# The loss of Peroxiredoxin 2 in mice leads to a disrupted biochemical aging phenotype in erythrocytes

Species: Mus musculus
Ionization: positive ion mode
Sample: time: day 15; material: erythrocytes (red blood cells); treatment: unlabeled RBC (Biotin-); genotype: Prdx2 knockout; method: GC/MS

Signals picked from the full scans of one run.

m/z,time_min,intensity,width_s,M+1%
309.4,14.71,7.4e4,1,-
461.7,14.71,7.3e4,3,36
337.8,14.71,6.6e4,2,-
449.4,14.72,2.8e5,1,-
262.3,14.72,2.6e5,2,-
114.2,14.72,2.3e5,3,-
343.5,14.72,2.2e5,2,-
356.6,14.72,1.8e5,2,-
450.5,14.72,1.7e5,1,41
371.1,14.72,1.6e5,1,-
344.3,14.72,1.3e5,2,-
463.1,14.72,9.4e4,2,-
448.1,14.72,8.5e4,1,-
419.5,14.72,7.9e4,1,16
372.3,14.72,2.7e5,1,-
343.0,14.72,2.6e5,2,-
86.2,14.72,2.5e5,2,-
235.2,14.72,2.1e5,2,-
357.4,14.72,1.9e5,2,-
140.2,14.72,1.8e5,3,-
88.4,14.72,1.7e5,2,-
356.3,14.72,1.5e5,2,-
60.1,14.72,1.3e5,2,-
223.2,14.72,1.3e5,2,-
298.6,14.72,1.1e5,3,-
316.4,14.72,1.0e5,3,-
244.0,14.72,9.0e4,3,-
290.3,14.72,8.0e4,2,-
62.0,14.72,7.5e4,2,-
264.6,14.72,7.2e4,2,-
463.5,14.72,7.0e4,3,-
300.5,14.73,2.5e5,3,-
322.4,14.73,1.6e5,2,-
295.3,14.73,1.1e5,2,-
263.4,14.73,1.0e5,2,-
251.8,14.73,1.0e5,2,-
338.2,14.73,9.9e4,1,-
317.4,14.73,9.4e4,2,-
449.0,14.73,8.3e4,2,-
278.4,14.73,6.9e4,2,-
311.2,14.73,2.9e5,2,31
178.3,14.73,2.7e5,2,-
254.1,14.73,2.6e5,2,-
54.1,14.73,2.6e5,2,-
253.2,14.73,2.4e5,2,-
258.3,14.73,2.1e5,2,-
365.4,14.73,2.1e5,2,-
287.4,14.73,2.0e5,1,-
298.3,14.73,1.9e5,1,-
345.3,14.73,1.5e5,1,-
250.3,14.73,1.5e5,2,-
430.3,14.73,1.5e5,2,-
363.6,14.73,1.3e5,2,-
252.3,14.73,1.3e5,2,-
286.2,14.73,1.3e5,1,-
323.8,14.73,1.3e5,2,-
349.2,14.73,1.3e5,2,-
251.1,14.73,1.2e5,4,-
415.2,14.73,1.2e5,3,-
271.3,14.73,1.1e5,2,-
364.4,14.73,1.1e5,2,-
236.3,14.73,1.0e5,2,-
321.4,14.73,1.0e5,2,-
455.1,14.73,9.9e4,2,-
320.7,14.73,9.6e4,2,-
240.3,14.73,8.2e4,2,-
453.7,14.73,8.0e4,2,-
348.3,14.73,7.7e4,1,-
304.5,14.73,6.8e4,1,33
294.4,14.73,6.7e4,2,-
66.1,14.73,3.0e5,2,-
365.9,14.73,2.9e5,2,-
168.2,14.73,2.8e5,2,-
232.3,14.73,2.8e5,2,-
314.4,14.73,2.8e5,1,-
285.3,14.73,2.7e5,1,-
242.3,14.73,2.6e5,1,-
315.4,14.73,2.6e5,2,-
184.2,14.73,2.5e5,1,-
65.1,14.73,2.5e5,1,-
102.1,14.73,2.4e5,1,-
312.6,14.73,2.3e5,1,-
365.0,14.73,2.2e5,1,-
243.3,14.73,2.2e5,2,-
297.4,14.73,2.1e5,1,-
272.5,14.73,2.0e5,1,-
442.5,14.73,2.0e5,2,-
210.1,14.73,2.0e5,1,-
226.2,14.73,2.0e5,2,-
429.1,14.73,2.0e5,12,-
350.7,14.73,1.7e5,2,-
284.3,14.73,1.7e5,2,-
225.2,14.73,1.7e5,1,-
289.3,14.73,1.6e5,2,-
222.2,14.73,1.6e5,2,-
323.2,14.73,1.6e5,2,-
87.1,14.73,1.5e5,2,-
441.8,14.73,1.5e5,2,-
361.4,14.73,1.5e5,2,-
269.2,14.73,1.4e5,1,-
